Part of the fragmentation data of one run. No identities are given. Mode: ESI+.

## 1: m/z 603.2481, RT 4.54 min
165.092 ... 5, 172.138 ... 4, 213.117 ... 5, 227.132 ... 8, 235.047 ... 4, 253.091 ... 4, 261.028 ... 8, 261.112 ... 34, 285.070 ... 8, 321.166 ... 4, 333.097 ... 4, 337.109 ... 8, 351.228 ... 6, 352.177 ... 5, 359.150 ... 5, 361.128 ... 4, 365.132 ... 100, 366.135 ... 22, 378.120 ... 6, 381.196 ... 5, 403.174 ... 5, 411.000 ... 4, 565.239 ... 6, 583.391 ... 4, 600.335 ... 5, 601.274 ... 6, 601.345 ... 6, 601.392 ... 6

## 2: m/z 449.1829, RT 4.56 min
90.070 ... 19, 139.117 ... 20, 149.022 ... 48, 149.055 ... 53, 150.024 ... 21, 164.068 ... 18, 193.086 ... 78, 203.125 ... 25, 227.129 ... 84, 230.070 ... 19, 241.147 ... 25, 245.133 ... 77, 247.089 ... 19, 259.145 ... 23, 262.100 ... 21, 264.182 ... 20, 288.108 ... 20, 309.088 ... 19, 327.144 ... 21, 341.101 ... 34, 411.230 ... 63, 412.242 ... 25, 429.166 ... 33, 429.246 ... 100, 430.251 ... 20, 447.177 ... 40, 447.231 ... 60, 447.273 ... 31

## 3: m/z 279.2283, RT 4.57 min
95.088 ... 91, 107.084 ... 46, 109.104 ... 69, 111.084 ... 100, 123.120 ... 50, 132.076 ... 44, 147.076 ... 67, 153.071 ... 50, 161.129 ... 43, 169.114 ... 34, 173.101 ... 39, 175.100 ... 68, 181.118 ... 44, 186.148 ... 50, 190.136 ... 65, 213.127 ... 35, 215.044 ... 50, 216.089 ... 41, 232.126 ... 44, 233.112 ... 48, 237.164 ... 63, 258.028 ... 41, 261.224 ... 44, 262.224 ... 68, 263.135 ... 50, 263.245 ... 76, 277.180 ... 40, 277.215 ... 65

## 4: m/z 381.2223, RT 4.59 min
97.046 ... 35, 105.031 ... 64, 124.083 ... 54, 151.098 ... 44, 175.112 ... 34, 183.083 ... 36, 191.143 ... 37, 203.188 ... 53, 209.083 ... 56, 224.163 ... 52, 226.083 ... 39, 245.098 ... 40, 259.128 ... 38, 267.120 ... 57, 305.178 ... 40, 331.233 ... 36, 335.204 ... 43, 347.197 ... 41, 356.089 ... 35, 357.201 ... 35, 363.196 ... 36, 363.243 ... 35, 364.095 ... 35, 365.148 ... 41, 379.121 ... 73, 379.189 ... 53, 379.221 ... 100, 379.263 ... 63

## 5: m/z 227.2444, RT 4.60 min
95.089 ... 4, 105.033 ... 4, 105.074 ... 4, 121.030 ... 11, 122.098 ... 1, 127.089 ... 4, 149.059 ... 11, 150.197 ... 1, 157.174 ... 4, 163.135 ... 3, 177.121 ... 3, 181.053 ... 3, 182.138 ... 3, 183.076 ... 3, 191.129 ... 2, 196.999 ... 3, 204.958 ... 5, 205.020 ... 2, 209.120 ... 3, 209.152 ... 6, 215.013 ... 2, 227.246 ... 100

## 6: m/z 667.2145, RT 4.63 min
96.051 ... 12, 135.079 ... 13, 171.115 ... 11, 257.157 ... 8, 269.050 ... 9, 297.197 ... 10, 325.161 ... 9, 326.195 ... 9, 334.235 ... 9, 335.216 ... 10, 337.101 ... 70, 337.194 ... 15, 338.083 ... 10, 338.100 ... 13, 348.206 ... 9, 349.199 ... 8, 351.197 ... 26, 353.101 ... 100, 353.215 ... 18, 354.107 ... 32, 356.186 ... 9, 357.164 ... 12, 365.089 ... 10, 367.192 ... 9, 431.215 ... 11, 569.316 ... 9, 579.329 ... 9, 665.359 ... 20

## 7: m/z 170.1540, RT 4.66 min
98.108 ... 13, 100.076 ... 7, 123.069 ... 8, 126.035 ... 8, 129.978 ... 8, 135.094 ... 5, 139.097 ... 5, 153.100 ... 9, 170.151 ... 100

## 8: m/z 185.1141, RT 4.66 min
116.108 ... 11, 134.896 ... 5, 142.114 ... 5, 155.043 ... 5, 163.904 ... 4, 166.094 ... 4, 168.139 ... 4, 181.053 ... 3, 181.205 ... 2, 183.095 ... 3, 185.115 ... 100

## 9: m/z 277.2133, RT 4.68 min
91.050 ... 12, 105.021 ... 13, 105.066 ... 11, 106.035 ... 11, 113.095 ... 13, 119.086 ... 11, 121.107 ... 16, 122.098 ... 19, 135.117 ... 12, 137.102 ... 11, 149.104 ... 15, 155.086 ... 16, 155.102 ... 14, 156.099 ... 15, 157.107 ... 14, 166.085 ... 11, 169.107 ... 12, 191.089 ... 11, 195.124 ... 12, 207.093 ... 15, 207.129 ... 11, 235.158 ... 11, 247.046 ... 13, 261.215 ... 12, 275.232 ... 13, 275.258 ... 15, 275.275 ... 14, 277.213 ... 100

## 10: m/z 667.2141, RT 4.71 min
169.095 ... 7, 227.140 ... 12, 229.123 ... 7, 245.143 ... 6, 261.106 ... 6, 283.053 ... 7, 287.163 ... 10, 323.155 ... 6, 335.214 ... 6, 337.026 ... 7, 337.103 ... 89, 337.147 ... 7, 337.195 ... 18, 338.106 ... 21, 351.210 ... 6, 353.100 ... 100, 353.195 ... 22, 354.102 ... 16, 354.187 ... 9, 369.165 ... 10, 429.201 ... 9, 489.200 ... 8, 549.204 ... 7, 549.241 ... 17, 609.255 ... 29, 610.253 ... 10, 665.345 ... 9, 665.444 ... 8

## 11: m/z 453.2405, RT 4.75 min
149.095 ... 8, 150.132 ... 4, 163.113 ... 5, 167.089 ... 5, 179.108 ... 5, 195.079 ... 5, 195.174 ... 4, 215.059 ... 8, 227.104 ... 5, 233.072 ... 32, 233.131 ... 5, 234.058 ... 4, 234.211 ... 6, 242.127 ... 4, 254.208 ... 4, 267.166 ... 4, 269.121 ... 7, 279.139 ... 4, 292.229 ... 4, 307.198 ... 4, 318.253 ... 4, 325.181 ... 5, 345.052 ... 4, 353.220 ... 6, 369.125 ... 5, 451.192 ... 5, 451.265 ... 19, 453.245 ... 100

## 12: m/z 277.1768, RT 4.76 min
93.053 ... 100, 95.083 ... 77, 107.085 ... 73, 121.067 ... 58, 123.107 ... 68, 135.116 ... 70, 140.102 ... 61, 147.118 ... 76, 155.106 ... 61, 161.088 ... 61, 171.113 ... 73, 191.115 ... 55, 192.096 ... 83, 193.012 ... 46, 195.148 ... 56, 207.135 ... 73, 215.182 ... 75, 216.039 ... 49, 217.194 ... 69, 230.161 ... 56, 233.112 ... 69, 239.076 ... 66, 247.088 ... 75, 259.217 ... 76, 270.088 ... 68, 271.121 ... 63, 274.283 ... 62, 275.281 ... 86

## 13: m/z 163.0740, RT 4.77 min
91.865 ... 9, 101.095 ... 6, 105.029 ... 56, 163.071 ... 100

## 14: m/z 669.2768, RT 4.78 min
92.056 ... 4, 97.071 ... 4, 99.082 ... 3, 106.070 ... 3, 165.110 ... 4, 169.103 ... 10, 227.141 ... 18, 239.098 ... 4, 289.061 ... 3, 337.097 ... 12, 338.105 ... 6, 353.091 ... 7, 353.230 ... 7, 358.305 ... 4, 365.195 ... 4, 369.153 ... 4, 429.188 ... 9, 489.216 ... 8, 549.227 ... 12, 609.149 ... 3, 609.256 ... 16, 610.253 ... 7, 666.388 ... 6, 667.230 ... 5, 667.265 ... 4, 667.323 ... 8, 667.371 ... 5, 669.270 ... 100

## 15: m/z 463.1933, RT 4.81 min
130.035 ... 3, 148.044 ... 3, 165.063 ... 6, 168.056 ... 3, 168.104 ... 3, 233.052 ... 4, 233.078 ... 6, 239.124 ... 3, 243.079 ... 6, 245.137 ... 8, 251.127 ... 5, 261.115 ... 4, 273.150 ... 3, 273.171 ... 3, 275.119 ... 3, 279.224 ... 3, 311.184 ... 3, 315.236 ... 3, 347.128 ... 3, 401.121 ... 3, 427.237 ... 4, 432.278 ... 3, 443.270 ... 5, 445.296 ... 4, 447.324 ... 3, 461.239 ... 6, 461.341 ... 4, 463.192 ... 100

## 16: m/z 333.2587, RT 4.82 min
81.067 ... 12, 123.078 ... 12, 145.062 ... 11, 149.061 ... 100, 150.066 ... 11, 151.130 ... 11, 153.060 ... 12, 155.141 ... 9, 173.114 ... 26, 174.082 ... 11, 184.143 ... 29, 185.116 ... 10, 187.139 ... 21, 199.071 ... 10, 199.094 ... 10, 208.204 ... 9, 212.106 ... 9, 241.189 ... 10, 254.108 ... 11, 261.223 ... 10, 279.232 ... 80, 295.232 ... 16, 296.240 ... 12, 297.228 ... 14, 313.234 ... 19, 314.153 ... 12, 331.180 ... 18, 331.245 ... 11

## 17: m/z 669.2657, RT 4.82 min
143.073 ... 5, 146.061 ... 6, 227.142 ... 7, 240.954 ... 5, 272.237 ... 9, 337.107 ... 16, 337.235 ... 5, 338.095 ... 7, 339.185 ... 7, 351.209 ... 7, 352.221 ... 6, 353.230 ... 17, 355.195 ... 7, 355.229 ... 9, 366.141 ... 7, 371.217 ... 6, 398.251 ... 6, 425.205 ... 7, 429.140 ... 10, 489.120 ... 6, 489.211 ... 12, 549.232 ... 9, 550.220 ... 6, 609.251 ... 15, 610.245 ... 6, 667.333 ... 10, 667.402 ... 6, 669.274 ... 100

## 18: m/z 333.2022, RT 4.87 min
95.077 ... 5, 105.033 ... 4, 105.074 ... 4, 121.070 ... 7, 139.093 ... 4, 149.010 ... 6, 149.059 ... 66, 150.062 ... 8, 158.095 ... 4, 189.091 ... 5, 189.109 ... 7, 221.120 ... 6, 225.186 ... 5, 236.167 ... 5, 243.095 ... 4, 278.183 ... 4, 279.234 ... 8, 280.241 ... 4, 290.133 ... 4, 304.187 ... 5, 315.162 ... 4, 316.171 ... 5, 317.174 ... 5, 317.214 ... 5, 331.150 ... 4, 331.191 ... 11, 331.238 ... 4, 333.202 ... 100

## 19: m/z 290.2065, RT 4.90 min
137.047 ... 16, 137.091 ... 30, 165.138 ... 32, 171.111 ... 24, 172.077 ... 29, 176.086 ... 17, 178.995 ... 21, 185.077 ... 22, 188.115 ... 17, 197.005 ... 22, 215.012 ... 25, 220.171 ... 16, 231.184 ... 21, 235.181 ... 21, 235.212 ... 35, 236.190 ... 21, 244.206 ... 21, 247.043 ... 23, 263.171 ... 19, 267.088 ... 17, 270.221 ... 25, 271.107 ... 15, 271.229 ... 100, 272.161 ... 37, 272.194 ... 41, 273.172 ... 42, 273.202 ... 34, 288.203 ... 20

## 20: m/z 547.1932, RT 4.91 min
167.110 ... 3, 181.055 ... 3, 181.115 ... 3, 233.079 ... 25, 239.141 ... 3, 261.100 ... 8, 269.072 ... 3, 269.146 ... 3, 311.167 ... 3, 333.207 ... 3, 335.086 ... 8, 335.191 ... 4, 335.215 ... 5, 337.014 ... 3, 337.102 ... 100, 337.230 ... 5, 338.062 ... 5, 338.106 ... 27, 339.063 ... 3, 339.107 ... 3, 381.723 ... 3, 389.148 ... 3, 392.457 ... 4, 431.191 ... 3, 444.228 ... 3, 529.357 ... 3, 545.291 ... 5, 545.348 ... 8

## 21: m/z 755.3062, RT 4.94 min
91.054 ... 3, 95.047 ... 4, 169.096 ... 4, 177.090 ... 3, 195.109 ... 8, 196.124 ... 3, 205.107 ... 3, 211.151 ... 3, 213.131 ... 3, 253.160 ... 8, 280.148 ... 3, 313.186 ... 5, 395.179 ... 8, 411.673 ... 3, 455.205 ... 8, 515.195 ... 3, 516.233 ... 3, 575.226 ... 4, 576.240 ... 5, 581.309 ... 3, 635.245 ... 13, 695.279 ... 27, 696.245 ... 4, 696.294 ... 12, 697.293 ... 3, 752.393 ... 3, 753.417 ... 5, 755.310 ... 100

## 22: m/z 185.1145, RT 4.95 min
85.105 ... 9, 99.037 ... 14, 108.084 ... 14, 142.963 ... 16, 185.113 ... 100

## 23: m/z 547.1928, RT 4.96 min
149.018 ... 3, 169.129 ... 3, 175.150 ... 3, 233.074 ... 15, 245.130 ... 3, 249.971 ... 4, 261.106 ... 13, 265.101 ... 3, 305.163 ... 6, 307.146 ... 3, 311.178 ... 3, 313.167 ... 4, 335.101 ... 4, 335.209 ... 7, 336.169 ... 3, 336.929 ... 3, 337.046 ... 11, 337.101 ... 100, 338.100 ... 27, 339.072 ... 4, 355.224 ... 3, 359.140 ... 4, 431.238 ... 4, 456.135 ... 3, 513.240 ... 3, 545.281 ... 6, 545.317 ... 8, 545.354 ... 6

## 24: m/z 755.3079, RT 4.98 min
178.064 ... 3, 183.121 ... 3, 189.112 ... 4, 195.119 ... 5, 211.146 ... 5, 253.124 ... 3, 253.148 ... 3, 313.191 ... 3, 339.176 ... 3, 365.129 ... 5, 375.676 ... 4, 395.160 ... 3, 395.191 ... 4, 443.265 ... 4, 455.204 ... 4, 515.232 ... 3, 575.218 ... 9, 575.258 ... 4, 576.242 ... 3, 635.271 ... 8, 636.268 ... 5, 695.147 ... 3, 695.287 ... 18, 696.305 ... 8, 711.933 ... 3, 752.343 ... 4, 752.468 ... 4, 755.315 ... 100

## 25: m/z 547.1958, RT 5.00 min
165.122 ... 4, 167.022 ... 4, 213.100 ... 4, 216.113 ... 4, 223.061 ... 3, 233.078 ... 29, 234.073 ... 4, 235.080 ... 6, 247.090 ... 3, 261.103 ... 11, 264.154 ... 5, 307.088 ... 13, 308.099 ... 6, 309.158 ... 5, 335.223 ... 4, 337.045 ... 7, 337.101 ... 100, 338.105 ... 21, 339.109 ... 5, 351.214 ... 3, 363.088 ... 4, 385.243 ... 4, 526.242 ... 4, 528.318 ... 4, 529.287 ... 3, 545.255 ... 5, 545.275 ... 6, 545.309 ... 8

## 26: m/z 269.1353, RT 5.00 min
109.088 ... 12, 116.102 ... 17, 121.072 ... 11, 135.104 ... 12, 139.096 ... 20, 151.075 ... 8, 152.123 ... 11, 156.103 ... 10, 170.087 ... 14, 172.076 ... 10, 177.130 ... 17, 185.032 ... 14, 185.153 ... 12, 185.214 ... 5, 195.060 ... 15, 198.132 ... 8, 222.179 ... 11, 223.165 ... 10, 223.211 ... 12, 245.031 ... 8, 247.070 ... 8, 251.159 ... 10, 251.202 ... 9, 253.106 ... 15, 254.198 ... 9, 267.156 ... 17, 267.221 ... 9, 269.137 ... 100

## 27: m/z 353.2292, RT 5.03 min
91.034 ... 13, 109.098 ... 10, 125.095 ... 13, 163.079 ... 26, 170.005 ... 11, 183.086 ... 9, 189.100 ... 13, 200.168 ... 12, 212.202 ... 9, 237.138 ... 11, 238.123 ... 9, 245.072 ... 12, 255.214 ... 9, 259.192 ... 11, 279.236 ... 12, 290.097 ... 9, 291.165 ... 23, 312.117 ... 14, 317.218 ... 10, 319.201 ... 15, 335.172 ... 11, 335.297 ... 11, 336.313 ... 10, 351.172 ... 36, 351.215 ... 36, 351.274 ... 9, 351.302 ... 16, 353.228 ... 100

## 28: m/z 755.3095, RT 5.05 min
129.067 ... 5, 153.088 ... 5, 173.094 ... 6, 183.065 ... 6, 197.125 ... 5, 213.155 ... 5, 248.078 ... 6, 255.212 ... 5, 282.990 ... 5, 365.134 ... 9, 373.197 ... 6, 375.174 ... 6, 397.203 ... 5, 427.174 ... 7, 429.207 ... 5, 432.213 ... 5, 455.199 ... 10, 515.187 ... 5, 517.208 ... 5, 575.240 ... 16, 635.256 ... 8, 636.256 ... 6, 695.284 ... 26, 696.313 ... 6, 697.296 ... 7, 712.367 ... 5, 753.408 ... 6, 755.307 ... 100

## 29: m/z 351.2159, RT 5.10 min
99.045 ... 28, 99.085 ... 48, 105.036 ... 30, 163.079 ... 25, 163.112 ... 21, 168.126 ... 20, 179.070 ... 21, 185.045 ... 20, 192.094 ... 31, 199.070 ... 25, 210.178 ... 22, 211.128 ... 25, 217.114 ... 22, 231.111 ... 26, 233.149 ... 33, 235.067 ... 22, 245.203 ... 20, 253.158 ... 22, 259.187 ... 24, 262.214 ... 24, 275.125 ... 23, 291.192 ... 21, 301.208 ... 20, 315.183 ... 22, 316.194 ... 25, 325.267 ... 22, 349.185 ... 100, 349.279 ... 28

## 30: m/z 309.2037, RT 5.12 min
93.065 ... 14, 105.069 ... 17, 107.081 ... 18, 127.112 ... 17, 141.013 ... 14, 149.128 ... 16, 153.092 ... 14, 157.062 ... 16, 163.104 ... 14, 169.986 ... 17, 177.128 ... 25, 179.146 ... 14, 191.139 ... 18, 205.196 ... 16, 227.024 ... 14, 233.184 ... 14, 241.115 ... 16, 245.176 ... 14, 263.194 ... 28, 275.204 ... 31, 291.113 ... 23, 291.194 ... 87, 291.913 ... 17, 292.193 ... 34, 293.190 ... 25, 293.211 ... 18, 307.166 ... 19, 309.200 ... 100

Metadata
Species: Homo sapiens
Instrument: maXis
Study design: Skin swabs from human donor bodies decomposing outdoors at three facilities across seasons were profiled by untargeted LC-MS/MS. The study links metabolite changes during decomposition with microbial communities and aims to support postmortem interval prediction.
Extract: 80% methanol
Clinical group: deceased
Method: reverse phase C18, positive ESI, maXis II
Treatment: decomposition of donor body outdoors
Material: skin swab
Project: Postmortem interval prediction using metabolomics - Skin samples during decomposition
